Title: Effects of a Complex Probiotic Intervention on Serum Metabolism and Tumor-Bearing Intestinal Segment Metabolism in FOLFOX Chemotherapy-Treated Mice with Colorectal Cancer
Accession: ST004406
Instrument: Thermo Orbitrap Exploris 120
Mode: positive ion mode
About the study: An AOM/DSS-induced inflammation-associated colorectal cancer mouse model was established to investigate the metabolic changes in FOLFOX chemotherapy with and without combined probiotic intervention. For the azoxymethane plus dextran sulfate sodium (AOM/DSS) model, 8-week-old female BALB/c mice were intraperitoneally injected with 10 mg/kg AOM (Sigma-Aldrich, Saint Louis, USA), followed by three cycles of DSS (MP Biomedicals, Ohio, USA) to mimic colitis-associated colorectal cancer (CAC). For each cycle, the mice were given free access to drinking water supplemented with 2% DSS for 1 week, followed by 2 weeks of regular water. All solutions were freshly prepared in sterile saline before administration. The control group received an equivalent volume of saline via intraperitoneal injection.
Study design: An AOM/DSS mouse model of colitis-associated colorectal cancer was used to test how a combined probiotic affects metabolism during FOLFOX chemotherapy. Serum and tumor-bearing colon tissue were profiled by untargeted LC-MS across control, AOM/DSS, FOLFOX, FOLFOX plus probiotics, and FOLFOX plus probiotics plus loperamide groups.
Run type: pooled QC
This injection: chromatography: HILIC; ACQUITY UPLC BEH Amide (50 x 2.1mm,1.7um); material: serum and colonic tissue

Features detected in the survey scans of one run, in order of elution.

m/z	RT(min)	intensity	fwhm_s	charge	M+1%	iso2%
395.055	0.20	1.2e6	2	-	-	-
683.487	0.20	2.4e5	3	-	-	-
364.342	0.23	9.1e5	4	-	-	-
336.310	0.24	9.0e5	4	-	-	-
614.165	0.25	3.1e6	2	-	-	-
760.199	0.25	3.0e6	2	-	-	-
241.074	0.25	3.0e6	3	-	-	-
594.157	0.25	2.9e6	2	-	-	-
938.285	0.25	2.8e6	3	1	88	81
94.584	0.25	2.5e6	3	-	-	-
684.557	0.25	2.0e6	3	-	-	-
382.044	0.25	1.9e6	3	-	-	-
782.187	0.25	9.6e5	3	-	-	-
633.150	0.26	3.2e6	3	-	-	-
322.077	0.26	3.2e6	3	-	-	-
797.160	0.26	3.2e6	3	-	-	-
1148.323	0.26	3.1e6	3	-	-	-
707.169	0.26	3.1e6	3	1	64	-
953.301	0.26	3.0e6	3	1	88	38
634.151	0.26	2.6e6	3	-	-	-
682.541	0.26	2.6e6	3	-	-	-
952.300	0.26	2.5e6	3	-	-	-
429.088	0.26	2.4e6	3	-	-	-
445.367	0.26	1.9e6	3	-	-	-
167.055	0.26	1.9e6	3	-	-	-
799.159	0.26	1.9e6	3	-	-	-
560.132	0.26	1.7e6	2	-	-	-
224.062	0.26	1.6e6	3	-	-	-
871.178	0.26	1.5e6	3	1	74	-
447.382	0.26	1.4e6	3	-	-	-
505.086	0.26	1.4e6	3	-	-	-
1012.304	0.26	1.1e6	3	-	-	-
149.045	0.26	1.0e6	3	-	-	-
468.389	0.28	3.1e6	4	-	-	-
482.404	0.28	2.9e6	4	-	-	-
438.378	0.28	2.1e6	5	-	-	-
452.393	0.28	1.9e6	2	-	-	-
380.337	0.28	1.7e6	4	-	-	-
567.329	0.29	2.7e6	2	-	-	-
842.589	0.29	2.2e6	2	-	-	-
384.295	0.29	2.1e6	3	-	-	-
815.563	0.29	2.0e6	4	-	-	-
268.211	0.29	1.3e6	3	-	-	-
370.278	0.30	1.8e6	2	-	-	-
845.526	0.30	1.8e6	3	-	-	-
312.238	0.30	1.2e6	7	-	-	-
766.536	0.31	3.4e6	3	1	36	-
773.587	0.31	3.2e6	2	-	-	-
775.545	0.31	1.9e6	3	-	-	-
81.507	0.31	1.7e6	3	-	-	-
793.552	0.31	1.4e6	2	-	-	-
702.541	0.31	1.1e6	3	-	-	-
775.602	0.31	1.1e6	3	-	-	-
84.062	0.31	1.0e6	2	-	-	-
728.555	0.31	9.5e5	3	-	-	-
740.521	0.33	3.1e6	3	1	49	-
742.536	0.33	2.0e6	5	1	59	-
81.619	0.33	2.0e6	3	-	-	-
692.558	0.33	2.0e6	3	-	-	-
716.521	0.33	1.9e6	2	-	-	-
704.557	0.33	1.1e6	3	-	-	-
692.521	0.33	7.6e5	3	-	-	-
728.520	0.34	2.5e6	3	1	45	-
823.543	0.34	1.9e6	5	-	-	-
794.509	0.34	1.1e6	4	-	-	-
83.838	0.34	3.3e5	3	-	-	-
772.523	0.35	3.1e6	3	1	44	-
132.102	0.35	1.5e6	7	-	-	-
752.519	0.35	1.2e6	4	1	38	-
826.564	0.35	1.1e6	4	-	-	-
140.118	0.35	7.0e5	3	-	-	-
731.245	0.35	6.8e5	3	-	-	-
207.076	0.35	6.4e5	5	-	-	-
158.165	0.35	6.1e5	3	-	-	-
97.076	0.35	5.9e5	15	-	-	-
732.243	0.35	5.8e5	4	-	-	-
797.160	0.35	4.7e5	3	-	-	-
723.143	0.35	4.5e5	3	-	-	-
617.343	0.35	3.3e5	3	-	-	-
282.227	0.35	3.1e5	3	-	-	-
237.169	0.36	2.4e6	5	-	-	-
172.133	0.36	2.2e6	5	-	-	-
259.151	0.36	1.2e6	3	-	-	-
454.170	0.36	9.3e5	3	-	-	-
836.545	0.36	8.3e5	3	1	50	-
565.365	0.36	5.1e5	3	-	-	-
250.177	0.36	5.0e5	3	-	-	-
878.283	0.36	4.8e5	3	1	67	-
812.545	0.36	4.5e5	5	-	-	-
202.086	0.36	4.0e5	5	-	-	-
839.562	0.36	3.8e5	3	-	-	-
137.046	0.36	3.3e5	3	-	-	-
360.362	0.36	2.9e5	3	-	-	-
171.091	0.37	3.5e6	4	-	-	-
302.207	0.37	2.9e6	4	1	14	-
281.195	0.37	2.4e6	5	-	-	-
255.065	0.37	1.9e6	3	-	-	-
184.060	0.37	1.8e6	3	-	-	-
231.058	0.37	1.7e6	5	-	-	-
114.066	0.37	1.7e6	5	-	-	-
